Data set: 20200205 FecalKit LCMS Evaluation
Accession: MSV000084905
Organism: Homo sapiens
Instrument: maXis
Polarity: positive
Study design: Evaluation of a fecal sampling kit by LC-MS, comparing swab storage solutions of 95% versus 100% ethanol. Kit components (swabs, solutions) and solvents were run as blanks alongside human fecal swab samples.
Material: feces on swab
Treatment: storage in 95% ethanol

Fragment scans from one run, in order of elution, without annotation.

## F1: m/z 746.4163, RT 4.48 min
180.0824 (1.00)  454.2285 (0.84)  456.2420 (0.38)  331.1549 (0.36)
329.1370 (0.34)  303.1601 (0.32)  330.1465 (0.24)  455.2321 (0.18)
124.0510 (0.10)  457.2492 (0.10)  181.0872 (0.09)  305.1768 (0.09)
138.0674 (0.08)  304.1656 (0.08)  621.3304 (0.08)  746.4168 (0.07)
453.2418 (0.06)  166.0657 (0.06)  133.0760 (0.05)  617.3348 (0.05)
458.2477 (0.05)  202.0648 (0.05)

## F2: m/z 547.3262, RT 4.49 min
547.3265 (1.00)  422.2368 (0.58)  255.1339 (0.36)  423.2380 (0.20)
545.3372 (0.14)  271.1273 (0.07)  300.1717 (0.05)  256.1418 (0.05)
348.1960 (0.05)  545.2632 (0.04)  544.3180 (0.04)  197.0872 (0.03)
180.0829 (0.03)  424.2458 (0.03)  131.0608 (0.03)  293.1675 (0.02)
334.1813 (0.02)

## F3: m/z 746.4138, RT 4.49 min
180.0822 (1.00)  456.2429 (0.45)  454.2289 (0.32)  329.1395 (0.30)
330.1449 (0.24)  303.1602 (0.23)  458.2552 (0.18)  305.1746 (0.17)
331.1517 (0.17)  455.2344 (0.12)  181.0846 (0.11)  166.0668 (0.07)
328.1462 (0.07)  163.0626 (0.06)  152.0510 (0.05)  453.2446 (0.05)
457.2375 (0.05)  304.1598 (0.04)

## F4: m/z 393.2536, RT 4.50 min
393.2558 (1.00)  180.0817 (0.17)  391.2397 (0.13)  355.2570 (0.12)
255.1929 (0.08)  356.2514 (0.07)  121.0748 (0.07)  333.2236 (0.07)
213.1438 (0.06)  159.0946 (0.06)  332.2547 (0.06)  91.0231 (0.06)
300.2763 (0.06)  168.0813 (0.05)  205.0342 (0.05)  299.1736 (0.05)
375.2468 (0.05)  167.0618 (0.05)  309.0825 (0.05)  391.1570 (0.05)
177.0289 (0.05)  336.1362 (0.05)

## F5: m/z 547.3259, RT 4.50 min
547.3268 (1.00)  422.2370 (0.52)  255.1347 (0.30)  423.2415 (0.15)
545.3327 (0.07)  256.1350 (0.04)  180.0825 (0.04)  348.1927 (0.03)
212.1100 (0.03)  271.1282 (0.03)  544.3223 (0.03)  362.2124 (0.03)
305.1388 (0.02)  424.2431 (0.02)

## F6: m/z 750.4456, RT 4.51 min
180.0818 (1.00)  458.2612 (0.23)  166.0672 (0.16)  305.1727 (0.14)
459.2663 (0.11)  457.2450 (0.11)  330.1455 (0.10)  181.0873 (0.09)
306.1729 (0.09)  456.2411 (0.08)  329.1414 (0.08)  455.2259 (0.08)
154.0668 (0.07)  748.4592 (0.06)  454.2304 (0.06)  303.1583 (0.06)
168.0799 (0.06)  338.1389 (0.05)  331.1547 (0.05)  304.1646 (0.04)
332.1645 (0.04)  221.0297 (0.04)

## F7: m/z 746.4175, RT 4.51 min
180.0811 (1.00)  329.1402 (0.33)  454.2280 (0.29)  458.2621 (0.27)
456.2427 (0.26)  305.1746 (0.23)  303.1573 (0.19)  330.1469 (0.19)
181.0867 (0.14)  331.1544 (0.14)  455.2227 (0.14)  152.0476 (0.12)
746.4232 (0.09)  166.0617 (0.09)  126.0649 (0.07)  259.1263 (0.07)
457.2472 (0.07)  183.0802 (0.05)  353.2087 (0.05)  446.2864 (0.05)
154.0631 (0.05)  273.1451 (0.05)

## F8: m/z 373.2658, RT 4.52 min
355.2543 (1.00)  373.2655 (0.38)  356.2567 (0.29)  245.1385 (0.10)
239.1650 (0.08)  145.0788 (0.08)  159.0938 (0.06)  273.1701 (0.06)
213.1470 (0.06)  337.2437 (0.05)  254.1882 (0.05)  199.1290 (0.05)
185.1122 (0.05)  227.1625 (0.05)  255.1935 (0.04)  119.0584 (0.04)

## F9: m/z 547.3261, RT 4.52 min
422.2386 (1.00)  547.3264 (0.95)  255.1341 (0.56)  423.2404 (0.33)
256.1355 (0.13)  545.3381 (0.09)  362.2123 (0.07)  348.1949 (0.05)
180.0813 (0.05)  334.1821 (0.05)  319.1584 (0.04)  212.1128 (0.04)

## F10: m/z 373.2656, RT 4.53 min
355.2547 (1.00)  373.2661 (0.51)  356.2568 (0.27)  337.2432 (0.09)
245.1386 (0.08)  213.1469 (0.06)  239.1640 (0.05)  227.1636 (0.04)
147.0933 (0.04)

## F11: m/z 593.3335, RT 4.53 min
299.1637 (1.00)  180.0819 (0.97)  347.1507 (0.94)  470.2616 (0.50)
259.1655 (0.47)  300.1701 (0.46)  593.3329 (0.35)  345.1744 (0.30)
468.2431 (0.30)  136.0885 (0.23)  424.2515 (0.23)  301.1405 (0.23)
348.1545 (0.17)  471.2687 (0.16)  260.1722 (0.15)  303.1588 (0.14)
166.0642 (0.11)  469.2501 (0.11)  346.1786 (0.10)  305.1733 (0.10)
344.1661 (0.08)  181.0851 (0.07)

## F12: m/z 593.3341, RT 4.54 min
180.0818 (1.00)  301.1425 (0.47)  347.1499 (0.43)  470.2590 (0.39)
345.1713 (0.36)  299.1624 (0.34)  259.1675 (0.21)  593.3265 (0.19)
305.1741 (0.18)  300.1731 (0.17)  468.2469 (0.14)  424.2531 (0.12)
303.1604 (0.11)  136.0882 (0.11)  166.0644 (0.10)  348.1550 (0.10)
471.2598 (0.09)  181.0840 (0.09)  306.1765 (0.08)  285.1477 (0.07)
302.1440 (0.07)  346.1766 (0.05)

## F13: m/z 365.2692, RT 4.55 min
365.2704 (1.00)  307.2605 (0.23)  363.2978 (0.10)  262.2005 (0.09)
126.0282 (0.08)  240.2155 (0.06)  308.2635 (0.05)  263.2047 (0.03)
80.9998 (0.03)  83.0558 (0.03)  334.8898 (0.02)  111.0936 (0.02)
189.1978 (0.02)  355.7047 (0.02)  266.1055 (0.02)  81.0482 (0.02)
301.2145 (0.02)  241.2213 (0.02)  105.0067 (0.02)  324.2080 (0.02)
119.0572 (0.02)  121.0606 (0.02)

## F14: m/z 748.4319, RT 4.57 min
180.0816 (1.00)  456.2449 (0.95)  331.1551 (0.59)  457.2483 (0.23)
305.1734 (0.22)  332.1593 (0.13)  455.2587 (0.11)  748.4313 (0.11)
181.0847 (0.07)  458.2505 (0.06)  303.1587 (0.06)  306.1762 (0.04)

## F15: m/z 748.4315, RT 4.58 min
456.2451 (1.00)  180.0821 (0.67)  331.1556 (0.35)  305.1748 (0.28)
457.2479 (0.24)  748.4319 (0.10)  455.2615 (0.10)  332.1597 (0.08)
181.0849 (0.08)  306.1779 (0.06)  458.2541 (0.04)

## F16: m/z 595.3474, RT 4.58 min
180.0823 (1.00)  303.1591 (0.24)  347.1514 (0.21)  299.1636 (0.19)
305.1758 (0.16)  595.3502 (0.14)  181.0850 (0.11)  259.1661 (0.10)
136.0873 (0.06)  470.2586 (0.06)  300.1684 (0.05)  345.1702 (0.05)
348.1532 (0.05)  304.1620 (0.04)

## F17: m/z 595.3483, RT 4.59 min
180.0820 (1.00)  303.1593 (0.63)  595.3502 (0.29)  305.1743 (0.27)
347.1512 (0.15)  181.0857 (0.12)  304.1629 (0.12)  470.2617 (0.11)
259.1669 (0.06)  306.1776 (0.06)  345.1711 (0.05)

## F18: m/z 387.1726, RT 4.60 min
105.0419 (1.00)  121.0383 (0.25)  106.0447 (0.11)  358.1784 (0.05)
357.1676 (0.05)  387.1737 (0.04)  129.0292 (0.04)

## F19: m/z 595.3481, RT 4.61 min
180.0820 (1.00)  303.1594 (0.66)  595.3489 (0.27)  305.1748 (0.26)
304.1620 (0.13)  470.2615 (0.11)  181.0852 (0.11)  345.1706 (0.05)
306.1786 (0.05)

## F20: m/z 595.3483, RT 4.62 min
180.0819 (1.00)  303.1592 (0.64)  595.3484 (0.27)  305.1744 (0.26)
304.1618 (0.14)  470.2612 (0.12)  181.0848 (0.12)  345.1706 (0.05)
306.1772 (0.04)

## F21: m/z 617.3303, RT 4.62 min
617.3316 (1.00)  313.1410 (0.62)  202.0650 (0.40)  315.1570 (0.26)
325.1428 (0.23)  540.0068 (0.15)  327.1566 (0.10)  227.9092 (0.09)
269.9217 (0.09)  615.3184 (0.09)  326.1458 (0.08)  331.9458 (0.07)
475.9839 (0.07)  316.1606 (0.06)  287.9333 (0.06)  393.9633 (0.06)
314.1433 (0.06)  558.0128 (0.06)  180.0836 (0.05)  267.9274 (0.05)
203.0701 (0.05)  477.9894 (0.05)

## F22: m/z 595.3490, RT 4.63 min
180.0817 (1.00)  303.1591 (0.59)  305.1742 (0.29)  595.3488 (0.23)
181.0853 (0.12)  304.1624 (0.11)  470.2609 (0.10)  345.1699 (0.06)
306.1789 (0.05)

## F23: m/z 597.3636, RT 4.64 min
180.0819 (1.00)  305.1748 (0.41)  303.1587 (0.16)  181.0850 (0.13)
597.3638 (0.12)  306.1779 (0.09)  595.3478 (0.07)

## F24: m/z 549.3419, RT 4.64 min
180.0818 (1.00)  257.1507 (0.52)  305.1745 (0.25)  134.0708 (0.17)
549.3402 (0.15)  181.0851 (0.08)  258.1534 (0.07)  135.0759 (0.05)

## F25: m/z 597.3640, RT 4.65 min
180.0824 (1.00)  305.1755 (0.52)  597.3649 (0.18)  181.0855 (0.16)
306.1785 (0.12)

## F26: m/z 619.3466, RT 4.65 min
619.3469 (1.00)  315.1571 (0.82)  202.0657 (0.50)  180.0821 (0.39)
327.1578 (0.21)  316.1597 (0.15)  148.0505 (0.12)  331.1230 (0.09)
305.1750 (0.07)  349.1346 (0.07)  206.0311 (0.06)  203.0689 (0.06)
181.0850 (0.05)  328.1617 (0.05)

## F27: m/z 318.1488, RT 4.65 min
180.0818 (1.00)  206.0307 (0.42)  224.0428 (0.20)  181.0850 (0.12)
138.0669 (0.08)  204.0145 (0.08)  242.0551 (0.07)  120.0540 (0.05)
207.0360 (0.05)  121.0609 (0.05)  188.0193 (0.05)  126.0652 (0.04)
134.0049 (0.04)

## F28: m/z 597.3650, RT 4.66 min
180.0826 (1.00)  305.1754 (0.47)  181.0853 (0.29)  597.3649 (0.25)
306.1783 (0.22)  126.0659 (0.05)

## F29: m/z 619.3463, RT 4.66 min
619.3472 (1.00)  315.1574 (0.75)  202.0659 (0.48)  180.0820 (0.46)
327.1583 (0.21)  316.1606 (0.14)  305.1752 (0.12)  331.1228 (0.11)
148.0504 (0.11)  349.1343 (0.08)  181.0855 (0.06)  203.0696 (0.05)
206.0304 (0.05)  510.2249 (0.04)  328.1606 (0.03)  367.1447 (0.03)

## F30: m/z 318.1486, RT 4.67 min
180.0822 (1.00)  206.0309 (0.49)  224.0429 (0.19)  181.0852 (0.11)
120.0544 (0.08)  204.0146 (0.06)  242.0561 (0.06)  126.0664 (0.06)
138.0668 (0.05)  207.0341 (0.05)  121.0630 (0.04)
